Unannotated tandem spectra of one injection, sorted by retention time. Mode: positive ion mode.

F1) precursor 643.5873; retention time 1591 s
above 25% of base peak: [318.654; 577.343; 625.818; 627.050]
below 25%: [183.154; 249.235; 297.154; 361.367; 376.180; 448.325; 466.283; 507.994; 546.507; 571.157; 576.824; 612.135; 617.405; 626.456]

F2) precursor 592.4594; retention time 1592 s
above 25% of base peak: [352.238; 574.390]
below 25%: [334.306; 391.932; 475.366; 533.397; 546.560; 556.466; 560.468; 565.395; 575.353]

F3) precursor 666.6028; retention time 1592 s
above 25% of base peak: [606.324; 607.345; 648.322; 649.161]
below 25%: [267.727; 334.003; 413.459; 426.103; 488.457; 547.369; 552.869; 613.637; 620.393; 622.244; 625.230; 630.495; 643.926; 649.704]

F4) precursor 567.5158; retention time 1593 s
above 25% of base peak: [549.406]
below 25%: [313.272; 405.904; 430.907; 507.245; 523.389; 526.012; 539.358; 550.224]

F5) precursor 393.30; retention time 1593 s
above 25% of base peak: [281.073; 375.218]
below 25%: [129.055; 149.982; 167.120; 220.006; 222.151; 233.208; 269.263; 287.013; 303.205; 309.132; 334.283; 343.176; 347.150; 349.104; 351.833; 376.186]

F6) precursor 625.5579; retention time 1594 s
above 25% of base peak: [369.196; 373.135; 551.463; 569.120]
below 25%: [311.208; 351.290; 391.072; 488.729; 509.240; 562.402; 565.151; 567.073; 568.380; 581.378; 582.457; 589.046; 606.857; 607.384]

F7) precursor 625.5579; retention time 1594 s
above 25% of base peak: [369.337; 551.505; 552.514; 569.065; 570.209; 608.146]
below 25%: [311.109; 351.105; 370.289; 373.307; 374.198; 413.695; 548.429; 565.259; 569.580; 581.225; 582.384; 594.341]

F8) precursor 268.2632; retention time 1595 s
above 25% of base peak: [234.225; 251.101; 252.177]
below 25%: [97.080; 106.959; 122.003; 135.111; 136.040; 137.072; 138.039; 148.997; 154.127; 155.022; 163.106; 164.212; 178.175; 233.111; 241.179]

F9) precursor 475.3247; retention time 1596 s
above 25% of base peak: [457.248; 458.413]
below 25%: [317.340; 363.056; 365.290; 392.413; 394.323; 414.347; 415.323; 431.313; 432.340; 433.180; 433.684; 439.107; 456.376]

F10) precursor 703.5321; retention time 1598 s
above 25% of base peak: [391.148; 408.756; 629.136; 657.286; 685.465]
below 25%: [388.937; 431.454; 453.326; 520.555; 557.257; 566.453; 586.813; 626.114; 629.686; 643.446; 645.308; 667.415; 668.069]

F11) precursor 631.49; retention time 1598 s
above 25% of base peak: [319.281; 375.199; 377.338; 383.132; 573.357; 613.441]
below 25%: [280.284; 307.150; 450.243; 493.427; 503.399; 541.013; 545.119; 571.246; 587.045; 603.258; 614.368; 622.832]

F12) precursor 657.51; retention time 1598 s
above 25% of base peak: [319.300; 357.213; 375.322; 513.143; 575.449; 613.507; 620.809; 621.566; 629.286; 639.366]
below 25%: [341.178; 469.375; 480.256; 531.610; 538.808; 569.120; 599.452; 614.535]

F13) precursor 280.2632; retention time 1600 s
above 25% of base peak: [246.091; 264.190]
below 25%: [108.932; 120.969; 134.147; 147.189; 162.981; 163.976; 174.949; 183.167; 185.091; 199.102; 210.060; 225.151; 239.063; 245.224; 253.070; 263.174]

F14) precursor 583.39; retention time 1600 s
above 25% of base peak: [343.109; 349.421; 357.397; 446.814; 503.295; 517.376; 523.339; 525.073; 539.259; 547.756; 565.477]
below 25%: [216.905; 315.300; 449.159; 477.116; 500.249; 501.506; 526.221]

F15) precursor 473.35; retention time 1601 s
above 25% of base peak: [413.262; 431.236]
below 25%: [135.100; 239.156; 295.127; 311.294; 392.399; 455.276; 456.381]

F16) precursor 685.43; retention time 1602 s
above 25% of base peak: [367.163; 445.093; 507.072; 548.598; 556.913; 569.251; 585.264; 602.582; 607.062; 625.485; 640.467; 649.459; 650.345; 667.317; 667.958; 668.642]
below 25%: [335.223; 598.916]

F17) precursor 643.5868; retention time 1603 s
above 25% of base peak: [255.068; 256.097; 471.470; 487.479; 492.729; 496.307; 501.356; 540.190; 549.313; 560.809; 562.766; 575.054; 598.038; 608.604; 612.407; 613.397; 614.421; 625.217]

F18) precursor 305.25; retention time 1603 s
above 25% of base peak: [221.024; 259.214; 287.095]
below 25%: [121.085; 135.150; 163.134; 167.157; 189.044; 191.121; 193.121; 203.147; 207.228; 223.081; 235.193; 245.221; 249.275; 264.134; 269.104]

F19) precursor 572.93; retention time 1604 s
above 25% of base peak: [316.912; 318.907; 555.191]
below 25%: [271.108; 305.232; 317.892; 351.267; 359.862; 402.917; 405.953; 436.724; 442.965; 513.296; 526.825; 528.086; 536.843; 537.392; 554.139]

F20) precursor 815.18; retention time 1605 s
above 25% of base peak: [259.171; 381.393; 420.299; 453.309; 512.713; 517.544; 547.594; 557.055; 668.333; 671.249; 678.498; 692.421; 701.741; 717.671; 732.487; 778.991; 796.727; 797.350]

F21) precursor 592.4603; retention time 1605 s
above 25% of base peak: [352.283; 353.267; 533.280; 574.303; 575.377]
below 25%: [334.190; 335.308; 405.148; 426.210; 435.308; 505.530; 511.440; 512.668; 534.337; 535.300; 556.352; 557.400; 573.670]

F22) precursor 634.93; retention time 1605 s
above 25% of base peak: [498.734; 575.518; 599.507; 617.309]
below 25%: [232.844; 437.446; 476.305; 515.164; 516.506; 521.519; 555.971; 577.354; 585.081; 588.213; 589.104; 606.065; 616.224; 626.381]

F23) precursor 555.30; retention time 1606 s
above 25% of base peak: [311.370; 475.342; 495.338; 509.102; 536.642; 537.285]
below 25%: [173.051; 257.314; 373.186; 444.304; 454.025; 455.680; 469.249; 486.960; 510.268; 513.387; 514.012; 538.214]

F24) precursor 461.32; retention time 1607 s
above 25% of base peak: [293.092; 443.450]
below 25%: [142.902; 155.058; 170.994; 292.251; 294.092; 302.930; 308.061; 343.150; 378.310; 379.292; 380.335; 381.155; 415.336; 417.367; 442.419; 444.260]

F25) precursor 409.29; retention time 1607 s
above 25% of base peak: [277.009; 281.256; 297.070; 365.133; 367.097; 381.173; 390.791; 391.344]
below 25%: [207.084; 229.862; 300.366; 313.339; 327.085; 341.147; 352.858; 363.242; 366.216; 402.056]

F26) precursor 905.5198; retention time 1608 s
above 25% of base peak: [513.424; 886.661]
below 25%: [351.662; 357.255; 506.757; 507.389; 511.531; 577.091; 595.362; 618.145; 655.165; 657.238; 657.792; 785.805; 825.417; 836.903; 845.392; 887.507]

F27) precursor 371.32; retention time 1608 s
above 25% of base peak: [128.889; 146.926; 240.784; 258.965; 329.070]
below 25%: [110.959; 220.208; 235.273; 253.154; 273.197; 288.989; 290.282; 313.289; 328.210; 330.020; 343.279; 353.178]

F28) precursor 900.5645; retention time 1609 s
above 25% of base peak: [417.504; 555.228; 606.555; 614.981; 617.662; 643.477; 671.411; 691.526; 692.170; 839.806; 840.735; 853.291; 854.082; 864.122; 882.550]
below 25%: [255.286; 551.079; 862.612]

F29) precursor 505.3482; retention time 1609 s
above 25% of base peak: [337.088; 487.229]
below 25%: [199.129; 243.178; 318.934; 338.225; 377.197; 379.165; 385.165; 437.250; 447.435; 448.506; 459.512; 463.933; 469.313; 469.864; 473.351; 488.291]

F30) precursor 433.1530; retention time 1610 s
above 25% of base peak: [391.192; 414.166; 415.176]
below 25%: [164.988; 293.112; 295.236; 351.387; 370.089; 373.149; 388.276; 389.274; 390.467; 392.303; 396.476; 397.449; 409.199; 409.849; 424.724]

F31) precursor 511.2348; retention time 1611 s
above 25% of base peak: [264.920; 282.954; 316.124; 333.232; 348.267; 365.128; 405.010; 406.339; 429.227; 442.955; 450.362; 451.413; 465.419; 466.832; 492.568; 493.264; 494.679; 502.879]

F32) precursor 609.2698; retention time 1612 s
above 25% of base peak: [531.291; 591.209; 592.266]
below 25%: [515.301; 516.259; 532.274; 537.247; 549.240; 550.237; 559.163; 560.205; 563.333; 577.303; 578.284; 590.679; 593.359]

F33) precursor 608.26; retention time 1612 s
above 25% of base peak: [531.214; 536.196; 591.242]
below 25%: [198.216; 492.335; 515.329; 535.184; 547.372; 548.233; 549.200; 559.298; 563.339; 576.170; 577.245]

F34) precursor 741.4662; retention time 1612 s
above 25% of base peak: [330.059; 331.356; 429.464; 461.245; 563.805; 600.264; 623.533; 681.116; 695.311; 703.117; 710.825; 723.360]
below 25%: [276.937; 514.682; 677.746; 681.644; 682.647; 696.284]

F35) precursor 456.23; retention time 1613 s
above 25% of base peak: [411.123; 439.088]
below 25%: [271.091; 289.038; 414.394; 427.981; 437.403; 438.123; 439.698]

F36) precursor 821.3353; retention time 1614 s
above 25% of base peak: [327.253; 369.076; 411.169; 761.327]
below 25%: [523.400; 585.115; 684.734; 701.194; 743.109; 747.500; 760.564; 763.595; 774.950; 775.601; 803.823]

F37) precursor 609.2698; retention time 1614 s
above 25% of base peak: [532.181; 592.276; 593.260]
below 25%: [516.370; 531.153; 533.240; 550.243; 551.194; 560.242; 561.330; 564.162; 578.177; 579.244; 591.595; 594.224]

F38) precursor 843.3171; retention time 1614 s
above 25% of base peak: [433.108]
below 25%: [824.416; 825.193]

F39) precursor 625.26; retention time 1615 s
above 25% of base peak: [521.259; 538.233; 565.255; 581.214; 607.192]
below 25%: [373.185; 503.267; 537.343; 539.291; 547.263; 551.450; 566.175]

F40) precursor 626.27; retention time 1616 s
above 25% of base peak: [521.236; 538.304; 539.270; 565.202; 566.221; 581.196; 582.311; 607.285; 608.216]
below 25%: [373.103; 503.279; 504.377; 522.229; 537.230; 547.343; 548.340; 551.611; 567.292]

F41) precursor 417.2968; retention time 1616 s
above 25% of base peak: [249.051; 399.265]
below 25%: [187.059; 229.016; 248.197; 250.159; 251.065; 259.190; 304.979; 310.962; 323.312; 353.296; 372.368; 375.226; 381.313; 387.989; 398.456; 401.406]

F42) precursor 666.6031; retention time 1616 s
above 25% of base peak: [411.083; 607.346]
below 25%: [369.222; 413.193; 428.987; 453.084; 498.826; 547.609; 584.541; 587.643; 605.570; 606.151; 606.684; 608.347; 623.584; 634.924; 648.596; 650.000]

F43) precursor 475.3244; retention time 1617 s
above 25% of base peak: [414.291; 432.259; 457.253]
below 25%: [295.250; 297.193; 365.270; 415.239; 431.331; 433.300; 456.340; 458.341]

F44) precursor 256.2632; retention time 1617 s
above 25% of base peak: [87.975; 101.991; 116.025; 214.201]
below 25%: [80.907; 83.007; 96.937; 108.930; 128.028; 130.081; 135.028; 144.171; 158.136; 172.115; 186.186; 194.160; 235.033; 238.176]

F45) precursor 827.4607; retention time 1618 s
above 25% of base peak: [417.184]
below 25%: [286.353; 319.238; 367.148; 373.395; 393.146; 582.597; 637.368; 655.408; 665.336; 675.770; 736.829; 745.662; 767.352; 781.682; 788.791; 792.133; 809.373]

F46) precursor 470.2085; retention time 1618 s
above 25% of base peak: [411.056; 451.295; 452.394]
below 25%: [271.148; 277.240; 295.326; 353.353; 388.301; 402.039; 409.450; 412.483; 414.171; 419.684; 425.196; 428.287; 435.270; 442.278; 453.407]

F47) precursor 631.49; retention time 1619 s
above 25% of base peak: [319.280; 375.192; 613.205]
below 25%: [363.191; 367.293; 390.289; 434.237; 473.236; 495.064; 503.484; 533.379; 537.254; 542.503; 571.279; 573.332; 581.263; 590.567; 603.193]

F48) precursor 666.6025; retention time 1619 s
above 25% of base peak: [411.080; 412.147; 441.176; 547.338; 607.300; 623.628; 626.109; 649.313; 650.482]
below 25%: [339.055; 376.175; 387.465; 533.606; 536.787; 541.195; 599.694; 621.094; 632.276]

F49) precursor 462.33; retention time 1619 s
above 25% of base peak: [293.121]
below 25%: [170.926; 199.021; 294.120; 295.294; 333.191; 334.204; 337.193; 380.340]

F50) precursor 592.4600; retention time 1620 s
above 25% of base peak: [352.235; 574.280]
below 25%: [313.302; 334.321; 510.075; 532.240; 533.327; 547.168; 556.276; 562.515; 574.812; 575.598]

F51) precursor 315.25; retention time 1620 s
above 25% of base peak: [241.046]
below 25%: [185.060; 259.007]

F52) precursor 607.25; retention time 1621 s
above 25% of base peak: [547.207; 548.193]
below 25%: [531.198; 549.375; 575.210; 589.312]

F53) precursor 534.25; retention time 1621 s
above 25% of base peak: [466.565; 474.013; 491.258; 498.050; 505.010; 506.312; 515.329; 516.243; 517.112]
below 25%: [182.106; 421.410; 422.226; 444.040; 489.389; 490.356; 500.980; 504.170; 525.085]

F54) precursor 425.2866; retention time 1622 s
above 25% of base peak: [425.284]
below 25%: [255.224; 278.243; 281.280; 287.183; 289.091; 299.103; 313.104; 319.123; 341.276; 349.114; 357.107; 365.294; 383.087; 384.093; 407.187; 408.288; 410.136]

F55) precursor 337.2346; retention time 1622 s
above 25% of base peak: [254.276; 301.022; 319.219]
below 25%: [161.202; 171.192; 191.191; 253.038; 258.876; 267.143; 279.105; 287.102; 291.271; 295.186; 308.370; 309.288; 318.138; 320.144; 322.192]

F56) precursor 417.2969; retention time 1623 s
above 25% of base peak: [249.107]
below 25%: [171.067; 199.131; 250.150; 251.216; 264.172; 287.968; 289.195; 290.180; 293.132; 317.247; 336.149; 347.189; 350.928; 360.244; 399.283; 400.218; 401.331]

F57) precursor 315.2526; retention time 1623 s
above 25% of base peak: [241.151; 242.030]
below 25%: [185.019; 186.026; 259.051; 260.024]

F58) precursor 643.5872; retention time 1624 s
above 25% of base peak: [309.052; 329.109; 341.338; 373.081; 385.135; 386.384; 489.291; 507.030; 555.570; 562.321; 574.839; 575.522; 585.265; 586.385; 596.769; 599.208; 607.515; 625.359]

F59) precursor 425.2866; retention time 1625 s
above 25% of base peak: [200.131; 281.198; 341.338; 370.175; 385.112; 408.307; 408.974]
below 25%: [227.093; 282.219; 315.098; 323.321; 331.151; 344.313; 358.352; 369.288; 380.232; 381.393; 387.431]

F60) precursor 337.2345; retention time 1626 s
above 25% of base peak: [256.250]
below 25%: [214.228; 268.088; 281.246; 282.072; 320.243; 321.156; 323.060]

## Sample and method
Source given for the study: sea water
Acquired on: TSQ Vantage (Thermo Scientific)
Method: reverse phase LC, TSQ Vantage SRM, ESI
Material: surface seawater
Setting: coastal bay, surface water
Dataset: MetaboLights MTBLS293 - GNPS Metabolites from surface seawater collected in Narragansett Bay
